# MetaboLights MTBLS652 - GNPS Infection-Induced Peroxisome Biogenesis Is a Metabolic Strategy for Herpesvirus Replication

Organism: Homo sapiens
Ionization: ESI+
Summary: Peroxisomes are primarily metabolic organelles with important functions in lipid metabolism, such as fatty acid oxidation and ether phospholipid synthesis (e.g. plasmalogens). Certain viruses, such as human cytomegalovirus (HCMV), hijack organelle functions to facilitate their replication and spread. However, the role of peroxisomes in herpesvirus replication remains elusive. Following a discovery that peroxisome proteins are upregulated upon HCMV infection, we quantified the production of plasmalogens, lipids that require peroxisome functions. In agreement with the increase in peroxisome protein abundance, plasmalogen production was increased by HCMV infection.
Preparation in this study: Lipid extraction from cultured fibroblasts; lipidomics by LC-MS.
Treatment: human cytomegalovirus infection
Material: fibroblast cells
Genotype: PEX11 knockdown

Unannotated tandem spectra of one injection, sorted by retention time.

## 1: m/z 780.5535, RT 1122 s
mass/charge	rel. int.
310.9906	67
313.3146	39
317.2667	47
341.3997	54
403.9038	48
463.1543	39
474.2516	35
476.2398	647
494.1208	874
497.9923	73
500.0805	41
519.7629	51
526.1586	999
544.1234	120
546.2753	38
552.1193	93
597.0736	56
607.1191	50
639.1619	540
652.9695	44
661.5955	41
719.9979	152
721.1319	203
727.4977	45
736.5701	38
761.3078	106
762.0352	76
762.6913	36

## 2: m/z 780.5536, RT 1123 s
mass/charge	rel. int.
240.9972	38
362.8387	79
393.9385	41
450.3286	58
476.3273	374
494.1042	548
500.1122	65
520.2651	78
526.1961	999
528.3013	65
544.2702	203
552.3004	130
570.0286	71
595.1934	61
597.2346	76
638.2368	70
638.9052	116
639.4321	340
691.4855	40
697.1241	49
719.8563	60
720.4341	98
721.0735	172
721.7687	54
726.2507	64
744.1155	38
745.5850	45
762.4180	55

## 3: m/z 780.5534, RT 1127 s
mass/charge	rel. int.
265.2332	30
269.2910	30
311.2612	108
401.7219	30
445.8686	38
450.1657	94
475.0579	37
476.1187	669
492.1885	41
494.1225	999
498.1425	31
500.1624	129
502.1575	29
503.7858	35
522.1212	71
526.0916	983
528.1406	47
544.1119	310
552.3444	82
597.3260	111
607.9238	33
616.7472	41
639.1089	532
719.7515	39
720.2601	166
721.2559	141
737.2603	40
762.0712	66

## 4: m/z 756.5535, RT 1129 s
mass/charge	rel. int.
313.1537	43
336.6554	44
340.2957	88
346.1294	51
389.3907	32
392.4305	31
448.0817	26
454.2875	30
464.4332	36
467.9879	56
474.5376	29
476.1205	899
494.1612	637
502.3366	999
503.1701	35
504.3022	103
520.1134	859
520.6369	67
521.2299	46
528.3638	42
547.0910	33
572.4648	33
573.2988	194
614.5255	39
615.2056	160
669.0557	58
696.3732	139
697.3404	236

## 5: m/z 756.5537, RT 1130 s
mass/charge	rel. int.
394.1978	36
470.3819	29
474.0566	64
476.2122	999
493.1709	50
494.1820	587
498.3358	29
499.8295	34
502.1043	848
520.1694	798
527.4793	24
545.7106	48
572.4221	101
573.1179	58
573.6500	71
596.1678	34
613.4354	89
615.1522	452
615.6867	42
628.3300	25
657.9791	29
676.1624	51
693.0497	31
695.2184	121
695.8808	110
696.3982	42
738.0850	58
738.6500	32

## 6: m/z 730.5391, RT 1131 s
mass/charge	rel. int.
448.2577	36
467.9084	21
476.1508	999
493.5818	36
494.0946	707
502.3155	63
520.4531	38
522.3475	41
547.2966	108

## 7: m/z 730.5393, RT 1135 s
mass/charge	rel. int.
236.7722	24
416.6661	21
450.0108	64
464.1797	23
466.0493	82
473.9819	79
476.1608	999
493.7440	145
494.2710	725
504.3959	57
520.2358	95
547.2716	144

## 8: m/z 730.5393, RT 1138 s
mass/charge	rel. int.
450.0621	46
468.0074	26
474.0966	34
476.1738	999
478.2658	93
489.8608	51
494.1304	860
502.1170	55
503.9539	52
520.2173	37
522.4057	27
547.3900	185

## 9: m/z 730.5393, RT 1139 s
mass/charge	rel. int.
448.1373	24
450.0157	89
466.2109	30
474.0222	42
476.1472	999
494.1111	629
502.4044	48
504.1971	45
519.9799	110
522.3229	40
547.2415	197
594.2860	37

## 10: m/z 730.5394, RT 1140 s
mass/charge	rel. int.
448.2474	66
450.0477	67
465.8341	25
468.1920	36
476.1453	999
478.1619	25
492.2806	22
493.5902	37
494.0958	830
496.2635	51
502.2760	88
520.5071	55
547.3026	115
561.2059	47
571.2909	31
612.2834	24

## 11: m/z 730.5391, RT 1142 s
mass/charge	rel. int.
237.0375	38
450.1370	166
468.1643	29
474.0807	27
476.1144	999
478.2775	41
492.1664	50
494.1523	715
496.2704	35
502.0976	22
503.9857	74
520.4365	24
521.9300	22
522.4691	38
546.7055	43
547.4768	123

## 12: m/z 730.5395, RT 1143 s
mass/charge	rel. int.
417.1267	92
420.0367	61
448.2482	75
450.1614	102
465.9782	53
467.9751	42
473.9234	101
476.1616	999
483.1976	43
491.8015	22
493.5781	41
494.1845	663
496.2881	20
502.2885	70
504.2323	57
520.2935	133
547.3488	152

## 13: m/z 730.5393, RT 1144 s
mass/charge	rel. int.
236.9986	30
417.2969	116
448.0285	43
449.8243	27
450.3513	49
474.1096	37
476.1216	999
476.6789	30
478.1487	31
492.0676	64
494.0998	776
502.3127	77
520.3612	95
522.1634	51
547.1288	109
584.1783	30
605.9736	35
669.5313	27
680.4534	36
687.1855	20

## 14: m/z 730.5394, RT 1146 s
mass/charge	rel. int.
420.1483	81
448.1801	75
450.0563	53
468.0939	57
474.1355	28
476.1756	999
478.0684	106
478.7243	38
492.1011	21
494.0629	593
494.5991	34
496.4386	58
502.2377	163
504.0513	80
520.2925	63
522.0462	45
546.7393	22
547.2848	82
671.0980	101
680.5559	35
712.2207	60

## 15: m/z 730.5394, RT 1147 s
mass/charge	rel. int.
342.1232	26
448.1801	21
468.2376	93
476.0735	999
478.2458	41
492.0196	23
494.0800	644
496.2950	71
502.0099	53
520.1245	48
547.3959	180
604.6851	21

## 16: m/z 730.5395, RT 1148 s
mass/charge	rel. int.
450.0717	58
460.9187	23
468.0538	46
474.0793	43
476.1439	999
491.2535	20
494.1101	640
496.2256	41
502.1942	90
503.9700	28
520.0854	123
522.3831	24
547.2530	152
599.1172	31

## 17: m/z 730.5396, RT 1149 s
mass/charge	rel. int.
390.3456	31
390.8879	25
445.9944	23
448.0750	38
450.2105	60
468.1553	82
474.1578	54
476.1482	999
491.8957	36
494.0819	750
496.4066	27
502.2797	60
520.1362	79
522.1868	34
547.1991	252
589.2250	26
652.1271	25

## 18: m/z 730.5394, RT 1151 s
mass/charge	rel. int.
391.1143	24
448.4472	35
450.0241	129
468.4540	32
474.1638	24
476.1469	999
478.4580	46
492.1143	64
494.1241	591
496.0325	95
502.3299	73
504.1836	44
520.5029	30
522.3647	39
547.1719	119
616.6322	62
671.2276	27
680.4329	22
712.7646	35

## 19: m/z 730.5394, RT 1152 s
mass/charge	rel. int.
448.3616	58
450.1269	123
468.2042	108
474.0433	65
476.2188	999
478.1847	91
492.4377	67
494.0800	780
494.5969	40
496.3329	68
501.5507	20
502.2173	185
504.1614	55
520.0930	110
522.0406	29
547.2002	217
680.6033	56

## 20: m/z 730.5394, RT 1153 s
mass/charge	rel. int.
434.2641	34
448.2840	21
450.1787	127
468.2936	35
476.1414	999
477.9950	84
491.8136	26
494.0738	771
502.0611	96
504.0488	79
520.1816	34
522.2953	69
547.3386	24
680.8984	49

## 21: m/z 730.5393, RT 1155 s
mass/charge	rel. int.
448.3067	24
450.0374	87
461.8718	28
468.1301	59
473.9991	135
476.1190	999
478.0028	106
492.2295	167
493.5312	55
494.1324	672
502.3909	144
504.1925	55
520.2668	65
522.1308	43
547.2155	319

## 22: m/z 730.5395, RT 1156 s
mass/charge	rel. int.
377.9882	34
450.1884	80
466.2194	25
468.1312	60
474.2483	69
476.1437	999
478.2281	145
491.9990	31
494.1862	474
496.3280	82
501.8612	68
502.5101	45
504.2362	35
520.0770	54
547.0601	92
587.1068	35
589.1381	21
680.2193	29

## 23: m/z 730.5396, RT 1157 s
mass/charge	rel. int.
417.0343	65
419.4479	31
448.0117	29
450.3865	96
476.1042	999
477.9349	22
478.4470	63
492.4632	70
494.1115	651
496.0577	91
502.1319	148
519.9470	27
540.6945	21
547.1655	200
648.3521	61
682.9944	20
712.6325	27

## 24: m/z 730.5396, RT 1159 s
mass/charge	rel. int.
302.9933	27
394.3792	33
415.0221	32
417.0285	51
450.0906	42
468.1568	43
474.1032	59
476.1490	999
478.1646	73
491.8141	26
492.3364	27
494.1964	578
496.0786	178
502.4671	37
504.0730	39
546.7700	44
547.3466	143
603.3689	29
655.9894	36
680.6138	38
711.2841	27

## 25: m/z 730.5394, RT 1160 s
mass/charge	rel. int.
367.1152	27
377.9445	22
447.8787	71
449.4152	20
450.2745	78
467.9421	65
474.0566	92
474.5695	25
476.1346	999
478.2084	117
494.1225	740
496.1090	79
502.0806	27
520.1429	31
522.1224	93
546.5692	36
547.4385	187
671.2217	42
681.9683	21
694.6481	23
702.2961	24

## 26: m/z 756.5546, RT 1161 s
mass/charge	rel. int.
333.7599	26
419.6856	41
445.8097	56
446.4113	60
450.0521	84
474.3327	66
476.0902	999
476.7238	43
491.6871	65
493.2256	31
494.1470	753
502.1580	783
504.2615	208
519.4816	50
520.1059	336
522.0151	190
528.1993	35
549.7297	107
571.6277	32
573.1903	194
669.1139	80
696.8965	60
697.5127	22
712.7651	69
730.2891	28

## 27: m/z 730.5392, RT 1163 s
mass/charge	rel. int.
420.1426	25
448.2263	22
450.0769	182
465.7725	56
468.1165	58
474.0528	134
475.3836	28
476.1054	999
477.9867	180
478.5142	27
492.0505	145
494.1895	616
496.2180	97
502.1516	92
503.9812	35
520.0809	38
529.1783	28
547.0509	58
549.5479	39
574.4700	32
602.3328	71
609.2914	32
670.2029	36
673.7821	26
674.8304	25
680.6389	41
684.3597	29
711.5904	28

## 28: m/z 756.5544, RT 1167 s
mass/charge	rel. int.
337.0294	65
443.1695	52
450.0386	143
464.0035	39
474.0507	46
476.1759	999
492.1133	154
493.8957	538
494.4443	214
502.1517	977
504.2530	235
518.1092	87
520.1140	891
522.2191	238
527.2107	61
530.3397	72
549.2066	85
573.0380	227
573.6371	254
615.1431	117
621.0534	37
642.3602	53
669.0530	155
674.0812	62
690.1804	39
696.3359	106
697.0783	164
738.5675	41

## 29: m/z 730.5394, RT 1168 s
mass/charge	rel. int.
237.0727	41
293.3238	22
389.4458	34
444.9756	42
448.2531	56
450.2073	96
468.2126	82
474.1797	295
476.1204	999
477.9839	67
478.5514	135
492.1677	100
494.0632	992
495.9813	110
496.4830	125
502.2644	58
520.1633	90
522.4448	55
546.9965	105
587.3957	31
639.1645	64
671.4053	30
680.7711	340
711.8708	45
712.5201	37

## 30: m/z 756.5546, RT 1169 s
mass/charge	rel. int.
257.9256	39
337.1105	23
387.2194	34
445.5383	129
447.9561	62
450.1807	70
466.8771	22
474.0331	143
476.1457	999
492.0216	184
494.2090	452
502.0957	673
504.1067	205
520.0286	599
522.1672	185
528.2644	81
573.2303	281
615.2969	147
622.5610	64
628.6241	41
668.9659	31
696.9551	100
737.4912	55

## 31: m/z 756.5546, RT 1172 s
mass/charge	rel. int.
364.0583	26
394.0154	23
420.1520	26
450.4990	20
468.2891	66
474.0708	123
476.1057	926
491.8858	65
494.0863	471
502.0970	999
504.1725	202
520.1537	755
522.1489	171
548.4778	41
550.4130	55
572.3112	23
573.4561	248
615.1910	141
697.2576	61
713.3577	26
737.7717	37
738.3517	35

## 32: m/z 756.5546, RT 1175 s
mass/charge	rel. int.
266.2579	85
269.8009	31
279.2310	56
417.4490	45
436.2809	108
442.9761	62
446.3054	35
448.0506	30
466.3018	92
467.9441	73
474.1727	467
476.1601	999
492.1348	103
494.2038	811
502.1141	983
504.3096	531
519.5625	54
520.1736	788
522.0908	240
528.1189	59
573.1872	241
614.9254	115
628.7280	166
642.3734	98
650.5269	57
696.3636	168
697.1294	140
737.6257	51

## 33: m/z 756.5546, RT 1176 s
mass/charge	rel. int.
379.0196	54
389.0369	30
417.2280	27
420.2727	32
421.9659	21
444.2578	57
450.2271	49
452.0514	26
468.3296	114
474.2642	197
476.1603	975
478.2400	63
491.9870	106
494.1916	497
500.2519	20
502.1462	566
504.1400	501
520.0486	999
522.0130	175
528.3814	29
549.4152	26
573.2535	159
669.3951	46
684.2321	47
697.3963	213
738.1205	66

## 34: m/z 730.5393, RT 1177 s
mass/charge	rel. int.
207.1070	31
236.9892	361
310.8259	61
378.1120	21
415.3956	21
450.1578	43
474.0959	101
476.1653	426
478.2033	81
492.0811	76
494.3485	226
496.2290	132
520.2891	22
547.2748	78
679.9311	87
680.6099	999

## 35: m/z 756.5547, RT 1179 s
mass/charge	rel. int.
446.1333	52
450.2971	39
464.3406	53
474.1582	225
476.0723	869
478.2563	87
483.1032	39
492.0256	223
494.1591	328
496.2591	128
502.1454	999
504.2293	255
520.1947	595
522.1218	106
528.5905	24
549.4802	73
567.9954	53
573.1933	270
614.2307	22
615.4109	67
622.3561	66
668.9872	103
709.9357	61
713.2280	23

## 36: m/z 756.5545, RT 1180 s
mass/charge	rel. int.
336.2994	38
336.9941	36
464.3100	102
468.0336	50
474.1592	235
476.1861	824
477.9547	50
492.1400	81
494.0990	872
502.1371	999
504.1935	525
520.1516	819
521.8284	142
522.3872	278
528.3248	195
545.4998	60
571.3755	52
573.0621	196
573.6162	38
615.3997	86
622.3232	33
669.1094	62
670.2441	37
696.0844	73
696.5923	68
697.2711	97
713.4805	45
738.3796	45

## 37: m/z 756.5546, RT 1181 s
mass/charge	rel. int.
362.9913	27
418.2313	49
442.8831	28
446.4367	53
450.3246	31
468.2959	30
474.0975	322
476.1257	999
478.1778	74
478.7052	117
483.1484	142
492.0530	101
494.2047	805
500.1302	67
502.1224	832
504.2315	284
519.5485	69
520.1491	705
522.1813	232
528.1334	76
531.8839	46
573.0242	370
573.5348	70
615.1273	221
617.3165	25
668.7117	135
676.8557	116
713.0870	25

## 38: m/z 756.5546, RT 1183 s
mass/charge	rel. int.
311.3602	52
351.1653	69
450.2427	81
472.0396	57
473.7320	65
474.2802	645
476.1498	651
477.8972	68
479.2871	84
490.4076	54
492.1892	88
494.1833	959
496.1381	49
502.1519	999
504.2866	306
518.2688	67
520.2427	779
522.2288	242
528.1274	148
572.9772	440
589.9362	51
622.3798	90
656.9886	43
658.5116	120
669.0303	71
683.9972	56
697.1890	55
738.4077	44

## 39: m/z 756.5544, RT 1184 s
mass/charge	rel. int.
269.1424	74
333.3915	54
421.8106	56
450.0456	100
474.1258	481
476.1276	999
477.0757	37
478.4167	230
492.2913	245
494.0321	951
497.3857	93
500.2415	107
502.1678	880
503.6937	143
504.2191	488
505.3811	36
518.2048	137
520.2817	738
521.9908	417
528.6605	69
573.1871	211
578.2092	59
614.0805	86
615.2562	94
629.7320	65
668.6988	73
696.5612	129
724.3560	108

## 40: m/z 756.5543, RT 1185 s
mass/charge	rel. int.
393.0833	170
442.8643	58
446.1440	23
468.1115	62
470.7091	62
474.1541	366
476.1840	999
478.2640	101
483.1125	21
487.2347	43
492.0188	205
494.0958	773
500.1214	79
502.0217	974
504.3525	363
520.1294	845
521.5949	28
522.1555	681
528.4788	127
549.2282	85
573.1351	416
573.7064	91
613.9783	22
615.0660	54
681.8489	29
709.6319	42
737.2183	48

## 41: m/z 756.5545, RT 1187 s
mass/charge	rel. int.
311.1591	50
337.1837	36
360.3074	43
450.4668	108
468.1298	44
474.0586	286
476.1603	999
478.3904	36
483.2297	40
492.0386	109
494.1146	538
501.6768	125
502.2744	528
504.2333	233
517.8957	77
520.1387	588
522.2570	284
528.3813	101
548.5029	51
549.2931	40
558.9816	55
572.8798	83
573.4169	123
615.3444	82
628.9749	39
657.1431	34
669.2333	54
696.9843	34

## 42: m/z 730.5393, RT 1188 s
mass/charge	rel. int.
236.8726	207
311.0304	39
450.2010	34
468.1665	20
474.0190	116
476.1347	172
478.1095	129
492.3128	53
494.1649	116
496.1088	63
522.0594	25
546.9430	24
547.4954	32
572.7737	23
589.3298	21
680.6249	999
711.4762	28

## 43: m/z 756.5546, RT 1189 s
mass/charge	rel. int.
273.3196	32
312.1898	36
473.8502	254
474.3802	239
476.1603	859
478.2298	85
492.1590	113
494.0323	601
500.1965	80
501.6585	150
502.2054	999
504.2640	524
518.3107	30
520.2180	699
522.2093	445
528.2914	47
545.9879	37
573.2962	309
574.3089	62
601.4044	53
614.2523	94
614.8638	59
615.3871	93
658.5020	55
669.0012	171
696.9710	164
712.9921	66
737.5029	42

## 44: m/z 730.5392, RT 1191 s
mass/charge	rel. int.
237.0127	233
474.2121	122
476.1006	107
478.2625	182
492.1483	110
494.1716	168
496.1330	69
547.4363	46
616.9548	27
680.6306	999
711.8895	24

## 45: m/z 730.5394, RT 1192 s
mass/charge	rel. int.
236.9501	188
384.9660	22
450.2700	30
474.2143	165
476.1130	215
478.2757	245
492.1650	132
494.1261	145
496.2287	68
522.0036	29
547.2489	54
680.6201	999
712.3997	24

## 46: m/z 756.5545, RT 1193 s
mass/charge	rel. int.
322.8723	47
336.2790	124
378.1656	67
390.4682	40
419.2594	55
450.1323	86
460.0508	113
473.9263	222
474.5002	134
476.1091	999
492.1520	158
494.1935	728
496.4102	58
500.1127	169
502.2347	571
502.8010	74
504.0948	426
518.2794	48
520.1991	802
522.0535	114
522.7293	47
573.3815	239
614.8516	39
615.4541	135
666.1486	47
669.2664	85
697.2404	84
712.6184	38

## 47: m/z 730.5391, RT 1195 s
mass/charge	rel. int.
237.0347	246
370.9683	39
419.0402	21
428.8758	32
468.1692	32
474.1722	178
476.1830	227
478.1957	203
492.0273	263
494.1762	199
496.0428	69
502.3393	30
522.2184	27
546.8200	33
547.4983	36
588.6727	26
615.7510	37
680.5880	999
681.4837	30
712.6014	40

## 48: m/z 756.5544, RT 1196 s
mass/charge	rel. int.
273.9948	57
311.1482	57
339.0190	87
419.0193	55
450.3959	108
474.1966	329
476.1169	999
478.1895	309
492.1689	301
493.7497	206
494.4020	193
500.0935	210
500.5981	52
502.1105	991
504.1141	207
504.7868	76
518.1853	113
520.1965	443
522.1638	263
546.2816	65
573.2835	361
615.4434	215
633.4776	68
636.8671	111
658.1488	65
669.1605	87
697.0905	174
712.6588	158

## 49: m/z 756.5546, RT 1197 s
mass/charge	rel. int.
390.1452	53
450.2448	243
466.0577	58
468.1547	78
474.1509	638
476.0298	999
478.2792	534
492.4926	176
494.2319	586
500.2172	284
502.2334	965
504.1511	434
518.2538	172
520.0578	848
522.0593	395
528.0947	267
528.6667	184
546.0458	135
549.5704	87
573.3121	492
613.1332	74
614.5491	101
615.5059	283
628.9684	81
630.4712	58
713.4838	55
716.8347	119
738.0312	94

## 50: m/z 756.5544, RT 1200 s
mass/charge	rel. int.
339.1833	51
378.0182	107
419.3590	67
431.8239	185
450.3330	151
474.2280	864
476.1840	999
478.1486	410
492.0724	219
494.3105	616
496.0573	83
500.1804	264
502.2595	732
504.0912	400
518.2607	179
520.1703	730
522.0465	470
527.0354	58
527.5637	95
572.4922	69
573.2397	414
578.2023	64
615.1234	435
622.0768	79
630.4360	101
669.1604	392
697.1139	177
737.8532	95

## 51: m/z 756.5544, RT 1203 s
mass/charge	rel. int.
334.2532	210
338.9317	81
389.1760	73
419.1868	96
443.3401	72
450.0711	74
464.1993	85
474.1236	860
476.0623	999
477.9868	594
492.0720	698
494.2865	438
495.9007	453
500.2344	597
502.2420	972
504.1010	920
504.7742	370
512.7134	75
518.1187	313
520.0974	391
522.0800	749
528.4267	108
546.1411	90
572.8135	102
615.3898	477
667.7305	120
697.0325	578
709.8624	82
